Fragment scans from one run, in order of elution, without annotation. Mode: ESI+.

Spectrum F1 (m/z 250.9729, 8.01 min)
strong (>30%): 115.960
medium (5-30%): 133.971 167.918 113.965 177.907 117.959 97.988 181.060 109.893 91.030 204.898 207.870
weak (<5%): 122.085 166.943 134.976 170.960 234.180 185.928 202.999 111.968 243.891 167.118 184.929 206.940 159.945 131.973 138.986 150.984 164.920 180.880 152.946 194.949 205.938 226.953 141.971 176.003

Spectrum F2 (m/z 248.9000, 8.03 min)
strong (>30%): 115.960
medium (5-30%): 133.971 113.963 185.926 208.987 151.987 206.917 167.920 124.082 204.948 127.054 111.968 188.946 131.975 107.061 132.822 168.926 204.841 54.979 165.110 116.963 162.872 171.900 190.133 203.892 63.929 112.897 137.959 224.923
weak (<5%): 73.950 105.943 174.898 160.884 160.924 203.943 134.083

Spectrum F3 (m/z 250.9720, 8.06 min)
strong (>30%): 115.960
medium (5-30%): 133.970 116.961 116.978 202.905 180.906 167.923 215.908 151.982 185.925 213.058 174.088 228.963 113.965 229.809 112.925 210.965 97.994 128.059 131.946 134.973 177.916 109.032 111.970 119.876 163.990 243.891
weak (<5%): 149.905 174.902 188.899 204.944 114.965 153.894 156.885 117.960 166.915

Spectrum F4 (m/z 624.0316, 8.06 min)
strong (>30%): 622.029
medium (5-30%): 540.006 558.014 477.988
weak (<5%): 624.030 475.992 393.969 455.985 331.951

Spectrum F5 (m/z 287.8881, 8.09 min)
strong (>30%): 208.882 190.872 226.894 172.861 200.865 128.871 156.870
medium (5-30%): 202.872 131.003 131.973 222.918 206.884 143.861 181.884 180.888 224.896 121.063 145.872 156.891 246.852 151.981 133.969 166.127 97.081 128.894 224.923 198.882 249.787 167.971 281.120 106.983 190.172 111.970 255.080 140.992 242.893

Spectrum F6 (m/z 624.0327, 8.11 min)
strong (>30%): 622.029
medium (5-30%): 540.006
weak (<5%): 558.018 477.989 393.969 475.993 624.033

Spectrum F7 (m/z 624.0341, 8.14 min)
strong (>30%): 622.029
medium (5-30%): 540.005 558.014 477.988
weak (<5%): 393.970 475.994

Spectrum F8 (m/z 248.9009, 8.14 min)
strong (>30%): 115.960 133.970
medium (5-30%): 113.965 224.926 174.899 146.906 207.919 124.086 188.091 136.978 182.998 134.989 125.085 185.932 190.921 192.912 193.130 194.924 138.003 178.898 131.972 134.973 180.886 217.834 112.899 161.065 233.897 97.988 135.972 93.873 168.950 141.961 97.955 220.908 226.922 152.905

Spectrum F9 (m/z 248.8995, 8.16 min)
strong (>30%): 115.961 133.971
medium (5-30%): 113.965 174.902 124.087 131.973 125.092 162.903 198.932 144.920 144.968 118.946 183.908 196.885 114.964 151.978 134.968 203.930 206.991 84.962 136.975 180.888 139.892 118.920 211.853 242.948 149.938 184.905 226.891 112.111 176.903 196.932 167.915 189.055 166.112 149.908

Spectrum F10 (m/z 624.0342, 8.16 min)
strong (>30%): 622.029
medium (5-30%): 540.005 477.987
weak (<5%): 558.016

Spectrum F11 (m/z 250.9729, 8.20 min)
strong (>30%): 115.960 133.970
medium (5-30%): 113.965 209.950 167.912 188.890 131.975 98.966 203.938 187.927 192.909 212.820 99.990 139.960 169.912 170.953 177.904 198.963 147.043 168.917 174.929 185.929 127.891 206.977 69.953 141.994 172.876 191.072 207.916 208.964 227.887 208.929 215.867 119.957 140.998 158.920

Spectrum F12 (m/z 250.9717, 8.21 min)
strong (>30%): 115.960 133.971
medium (5-30%): 113.963 167.917 184.926 114.963 162.129 178.929 133.022 184.864 100.932 149.904 203.937 162.932 189.881 203.882 206.831 115.981 170.954 71.881 98.964 166.917 134.973 97.988 138.969 117.999 164.002 167.944 193.926 179.911 149.872 164.928 192.909 207.956
weak (<5%): 117.958 167.884

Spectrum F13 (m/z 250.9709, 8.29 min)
strong (>30%): 115.959 133.972
medium (5-30%): 174.900 116.964 117.958 167.916 99.988 170.937 236.972 199.061 203.938 212.073 169.954 162.076 97.992 196.139 118.006 152.943 156.982 159.947 191.897 186.940 210.939 229.830 170.958 188.965 84.109 151.980 180.912 209.926 211.986 118.040 184.950 119.083 170.908 190.938

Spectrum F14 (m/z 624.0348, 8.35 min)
strong (>30%): 622.029
medium (5-30%): 540.005 477.988
weak (<5%): 558.015 624.034

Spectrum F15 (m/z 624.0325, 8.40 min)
strong (>30%): 622.029
medium (5-30%): 540.004 477.989 558.016
weak (<5%): 393.968 475.992

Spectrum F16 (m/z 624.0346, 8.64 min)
strong (>30%): 622.029
medium (5-30%): 540.005 477.989
weak (<5%): 558.014 475.994 393.969 331.953

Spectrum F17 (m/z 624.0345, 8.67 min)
strong (>30%): 622.029
medium (5-30%): 540.004 558.014 477.989
weak (<5%): 475.993

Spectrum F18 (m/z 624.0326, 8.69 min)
strong (>30%): 622.029
medium (5-30%): 540.005 477.989
weak (<5%): 558.016 393.970

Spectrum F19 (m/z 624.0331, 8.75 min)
strong (>30%): 622.029
medium (5-30%): 540.005 477.987
weak (<5%): 558.016 455.987 393.969 475.993

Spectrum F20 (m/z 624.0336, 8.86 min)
strong (>30%): 622.029
medium (5-30%): 540.006 477.988
weak (<5%): 393.971 558.018

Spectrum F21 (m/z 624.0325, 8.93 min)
strong (>30%): 622.029
medium (5-30%): 540.006 477.988
weak (<5%): 393.970 558.016 475.992 455.985 415.971

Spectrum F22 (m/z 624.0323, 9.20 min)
strong (>30%): 622.029
medium (5-30%): 540.006 477.988
weak (<5%): 558.014 475.993 455.986 393.970

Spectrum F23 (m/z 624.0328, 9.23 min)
strong (>30%): 622.029
medium (5-30%): 540.006 477.988
weak (<5%): 455.985 558.015 475.994 393.969 624.032

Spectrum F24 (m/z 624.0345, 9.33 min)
strong (>30%): 622.029
medium (5-30%): 540.005 558.016 393.970 477.990
weak (<5%): 475.993 415.970 624.035

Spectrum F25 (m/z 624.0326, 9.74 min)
strong (>30%): 622.029
medium (5-30%): 540.006 477.988 558.017 475.993
weak (<5%): 393.970 455.987 331.952

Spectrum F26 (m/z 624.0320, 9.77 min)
strong (>30%): 622.029
medium (5-30%): 540.005 477.987
weak (<5%): 558.016 475.992 455.985 393.971 624.032

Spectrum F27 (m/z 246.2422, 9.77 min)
strong (>30%): 246.243
medium (5-30%): 178.937 92.924 118.942 169.056 132.973 104.059 160.985 207.951 133.975 244.180 228.228 244.205 186.058 187.920 230.086 148.084 172.098 194.824 168.929 194.949 137.845 166.117 180.913 221.899 122.896 124.080 133.949 120.077 102.089 205.941 147.031 168.986 215.053

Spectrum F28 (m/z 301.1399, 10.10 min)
strong (>30%): 284.295 182.904 241.136 169.112 175.078 119.081 133.102 166.984 258.083 198.935 285.134 135.084 265.143
medium (5-30%): 105.069 199.148 106.103 121.063 199.118 202.020 245.069 257.227 285.297 167.038 179.094 142.998 140.134 165.122 111.119 240.262 286.229 220.754 284.352 124.912 145.014 197.128 271.119

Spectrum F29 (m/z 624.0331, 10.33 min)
strong (>30%): 622.028
medium (5-30%): 540.005 477.987
weak (<5%): 558.014 475.994 455.986

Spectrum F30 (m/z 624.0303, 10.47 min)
strong (>30%): 622.029
medium (5-30%): 540.004
weak (<5%): 477.990 475.991 624.034 558.017

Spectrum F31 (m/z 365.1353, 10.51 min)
strong (>30%): 365.136
medium (5-30%): 174.988 327.230 173.098 173.007 243.094 277.155 325.211 163.081 175.057 62.033 186.017 290.895 155.002 212.050 176.901 363.265 231.115 303.229 265.162 187.024 146.995 277.089 349.312 131.001 157.985 193.011 199.028 200.863 331.186 111.075 286.108 115.072 151.074 166.135 172.088

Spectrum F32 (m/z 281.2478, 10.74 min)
strong (>30%): 149.023
medium (5-30%): 150.028 107.084 139.113 77.913 149.045 266.163 161.134 163.143 256.256 148.116 208.981 173.012 189.163 140.999 99.101 111.082 149.136 201.879 215.126 93.073 191.142 112.990 135.117 111.119 145.073 239.137 184.122 97.099 121.026 134.097 105.065 187.141 157.057 238.142 225.161

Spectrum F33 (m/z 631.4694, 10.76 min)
strong (>30%): 327.229
medium (5-30%): 328.232 329.238 325.213 327.284 274.955 301.203 318.692 347.254
weak (<5%): 246.222 373.228 304.264 325.269 323.213 351.135 184.891 226.922 266.069 405.077 160.086 130.037 350.263 173.046 185.134 238.974 255.049 342.212 198.087 359.215 438.227 331.218 358.142 438.972 475.965 362.307 414.157

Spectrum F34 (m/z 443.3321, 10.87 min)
strong (>30%): 443.333
medium (5-30%): 441.295 327.225 215.042 373.282 109.103 160.990 174.993 380.405 301.169 352.682 135.079 332.173 187.109 379.194 133.975 142.011 318.075 297.119 101.078 126.086 231.067 355.210 163.108 385.216 307.149 344.112 441.430 181.094 275.147 238.069 378.226 188.987 173.004 335.160 368.203

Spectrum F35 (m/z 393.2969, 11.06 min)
strong (>30%): 149.023
medium (5-30%): 174.990 170.994 150.027 173.012 185.007 184.981 158.995 181.051 393.294 191.021 189.004 331.178 391.270 209.084 153.018 199.001 195.066 176.985 324.266 355.223 155.003 137.150 313.158 233.066 251.115 121.033 217.883 134.106 163.990 167.009 188.032 223.016 367.212 143.003 383.863

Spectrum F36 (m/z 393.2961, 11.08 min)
strong (>30%): 149.023
medium (5-30%): 174.986 157.018 116.977 185.006 331.174 199.025 153.016 158.994 160.993 195.065 199.001 327.172 393.301 189.007 130.944 353.145 230.110 140.087 162.968 103.056 173.010 375.359 159.026 162.989 184.992 182.091 209.024 243.091 313.161 109.105 176.024 187.023 121.103 288.946 329.178

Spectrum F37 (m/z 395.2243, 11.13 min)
strong (>30%): 174.991 189.005 170.995 173.010 158.996 185.010 191.000 160.990 176.986 331.177 184.986
medium (5-30%): 313.169 143.000 157.015 167.034 144.996 131.000 153.022 187.026 181.053 199.027 195.065 156.982 177.003 199.001 145.015 349.186 116.975 187.003 200.995 139.998 213.043 132.996 155.038 169.028 186.981

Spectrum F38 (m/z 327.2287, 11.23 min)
strong (>30%): 327.228 235.893 220.866 325.210
medium (5-30%): 243.882 192.872 238.880 215.890 229.164 115.964 210.887 217.891 202.868 233.898 261.895 230.869 245.881 243.906 117.958 165.112 251.904 126.995 285.281 189.942 126.969 216.893 149.114 233.870 212.880 183.047 186.875 177.162 230.143 95.088 187.062 198.885

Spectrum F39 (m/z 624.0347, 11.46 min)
strong (>30%): 622.029
medium (5-30%): 540.004 477.987 393.969 622.114
weak (<5%): 558.016 413.977 415.971 475.995

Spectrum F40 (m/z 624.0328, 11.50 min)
strong (>30%): 622.029
medium (5-30%): 540.004 558.013
weak (<5%): 477.989 455.989 393.967 624.034

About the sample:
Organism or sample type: Homo sapiens
Instrument: maXis
Study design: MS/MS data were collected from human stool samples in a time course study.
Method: maXis instrument, MS/MS
Material: stool
Dataset: Human Stool Study from Human Stool
Repository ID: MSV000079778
